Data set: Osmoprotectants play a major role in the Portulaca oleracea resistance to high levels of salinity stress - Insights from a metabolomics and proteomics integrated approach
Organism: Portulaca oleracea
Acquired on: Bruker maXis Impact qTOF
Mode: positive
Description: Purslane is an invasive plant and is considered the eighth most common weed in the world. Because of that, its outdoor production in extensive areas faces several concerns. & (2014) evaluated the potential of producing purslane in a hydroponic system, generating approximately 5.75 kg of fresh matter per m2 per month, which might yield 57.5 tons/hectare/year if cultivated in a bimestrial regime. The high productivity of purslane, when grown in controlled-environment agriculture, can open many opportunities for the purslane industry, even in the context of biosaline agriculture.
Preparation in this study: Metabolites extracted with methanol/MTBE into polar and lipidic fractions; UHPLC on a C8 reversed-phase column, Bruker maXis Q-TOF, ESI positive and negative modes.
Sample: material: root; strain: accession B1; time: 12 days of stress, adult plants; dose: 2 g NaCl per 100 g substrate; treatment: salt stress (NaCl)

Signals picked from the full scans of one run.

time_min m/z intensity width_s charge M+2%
17.02 118.1 2.9e4 1 - -
17.02 156.0 1.5e4 1 - -
17.02 284.3 1.0e4 2 1 -
17.02 325.3 7.5e3 3 1 29
17.02 140.1 6.3e3 1 - -
17.02 124.1 3.9e3 2 - -
17.02 485.8 3.4e3 3 - -
17.02 467.8 3.3e3 4 - -
17.03 99.5 1.1e5 1 - -
17.03 118.1 8.1e4 1 1 -
17.03 247.2 1.8e4 2 1 -
17.03 180.0 1.2e4 2 - -
17.03 471.8 7.8e3 2 - -
17.03 143.0 5.9e3 6 - -
17.03 465.2 5.2e3 2 - -
17.03 134.0 4.6e3 16 - -
17.03 453.8 4.5e3 2 - -
17.03 489.8 4.1e3 2 - -
17.03 513.8 3.6e3 2 - -
17.03 531.9 3.2e3 1 - -
17.03 243.9 3.1e3 2 - -
17.03 220.0 2.9e3 6 - -
17.03 205.0 2.8e3 3 - -
17.03 261.9 2.6e3 2 - -
17.03 97.0 2.4e5 1 - -
17.03 144.0 9.4e4 2 - -
17.03 162.0 5.5e4 2 - -
17.03 185.0 4.6e4 2 - -
17.03 224.1 3.7e4 3 1 -
17.03 146.0 3.4e4 2 - -
17.03 164.0 2.1e4 2 1 -
17.03 291.9 1.2e4 1 - -
17.03 115.0 1.1e4 1 - -
17.03 293.9 7.9e3 1 - -
17.03 311.9 7.3e3 1 - -
17.03 320.9 7.2e3 2 1 -
17.03 250.9 5.9e3 2 - -
17.03 268.9 5.7e3 1 - -
17.03 270.9 4.8e3 1 - -
17.03 302.9 4.4e3 3 - -
17.03 128.0 4.3e3 2 - -
17.03 332.9 4.0e3 2 - -
17.03 252.9 4.0e3 1 - -
17.03 182.0 4.0e3 2 - -
17.03 142.0 3.8e3 2 - -
17.03 151.0 3.5e3 4 - -
17.03 322.9 3.1e3 2 - -
17.03 202.0 3.0e3 3 - -
17.03 305.0 2.6e3 5 - -
17.04 187.0 1.9e4 2 1 14
17.04 141.0 1.3e4 2 - -
17.04 309.9 1.1e4 2 1 -
17.04 148.0 5.3e3 2 - -
17.04 159.0 4.4e3 2 - -
17.04 85.0 4.2e3 2 - -
17.04 105.0 4.2e3 2 - -
17.04 306.9 4.0e3 2 - -
17.04 295.9 3.1e3 2 - -
17.04 126.0 3.0e3 2 - -
17.04 81.0 2.9e3 5 - -
17.04 334.9 2.9e3 1 - -
17.04 179.0 2.7e3 5 - -
17.05 99.5 3.1e5 2 - -
17.05 88.0 2.7e5 2 - -
17.05 108.5 1.2e5 3 - -
17.05 89.0 1.0e5 2 1 -
17.05 100.5 1.0e5 2 1 4
17.05 98.0 7.7e4 2 1 23
17.05 109.5 5.3e4 3 1 9
17.05 111.0 5.0e4 2 - -
17.05 116.0 4.4e4 2 1 -
17.05 79.0 4.4e4 2 - -
17.05 106.0 3.0e4 3 - -
17.05 117.0 2.2e4 2 - -
17.05 112.0 2.1e4 2 1 -
17.05 90.5 2.0e4 2 - -
17.05 139.0 1.8e4 2 - -
17.05 80.0 1.8e4 2 - -
17.05 134.0 1.6e4 3 1 -
17.05 118.0 1.4e4 3 - -
17.05 88.5 1.2e4 2 - -
17.05 115.0 1.2e4 3 - -
17.05 96.5 1.0e4 1 - -
17.05 84.0 1.0e4 2 - -
17.05 91.5 1.0e4 2 - -
17.05 140.0 9.7e3 2 - -
17.05 99.0 9.5e3 3 - -
17.05 97.5 9.0e3 3 - -
17.05 141.0 8.0e3 3 - -
17.05 149.0 7.8e3 2 - -
17.05 89.5 7.2e3 3 - -
17.05 127.0 7.2e3 3 - -
17.05 125.0 7.0e3 2 - -
17.05 110.0 6.3e3 5 - -
17.05 136.0 6.2e3 2 - -
17.05 94.0 5.6e3 2 - -
17.05 120.0 4.9e3 3 - -
17.05 161.0 4.1e3 2 - -
17.05 106.5 3.8e3 3 - -
17.05 290.9 3.1e3 4 - -
